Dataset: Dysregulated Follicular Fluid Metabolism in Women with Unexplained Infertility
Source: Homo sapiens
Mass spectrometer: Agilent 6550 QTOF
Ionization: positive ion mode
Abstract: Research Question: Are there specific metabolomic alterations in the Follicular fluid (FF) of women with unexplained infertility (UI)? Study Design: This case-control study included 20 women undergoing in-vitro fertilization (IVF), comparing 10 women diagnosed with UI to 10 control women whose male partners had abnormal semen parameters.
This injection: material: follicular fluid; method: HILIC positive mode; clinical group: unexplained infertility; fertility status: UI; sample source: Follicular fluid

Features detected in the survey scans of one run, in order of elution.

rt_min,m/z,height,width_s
11.81,202.1170,1.8e3,28
11.81,253.0303,1.7e3,45
11.86,495.2624,3.7e3,66
11.86,291.0972,2.7e3,379
11.86,282.1515,2.4e3,227
11.86,141.0647,2.2e3,401
11.92,253.1602,3.0e3,26
11.92,550.3291,1.9e3,84
12.00,238.1264,1.8e3,75
12.00,382.2427,1.6e3,22
12.05,267.1336,2.4e3,45
12.05,340.1540,2.3e3,220
12.05,206.1368,1.8e3,66
12.05,270.1902,1.7e3,33
12.10,339.1620,2.7e3,48
12.10,337.2117,1.8e3,41
12.10,125.0693,1.7e3,22
12.10,194.0833,1.6e3,33
12.18,548.3159,1.9e3,118
12.18,473.0884,1.7e3,56
12.18,378.2116,1.7e3,36
12.18,380.2515,1.7e3,26
12.23,114.0902,4.5e3,148
12.23,170.0878,1.9e3,146
12.29,389.1479,1.8e3,49
12.37,496.2731,3.0e3,59
12.37,115.0509,1.9e3,41
12.42,492.2846,2.2e3,141
12.42,148.0443,1.8e3,40
12.47,176.0995,2.3e3,120
12.55,152.0557,5.7e3,586
12.55,267.1231,2.8e3,44
12.55,568.3395,2.5e3,62
12.55,130.0858,1.5e3,25
12.60,495.2880,5.0e3,143
12.60,184.0627,2.4e3,351
12.60,264.0864,2.3e3,78
12.60,333.1792,2.1e3,140
12.60,331.1405,2.0e3,179
12.60,107.0145,1.7e3,25
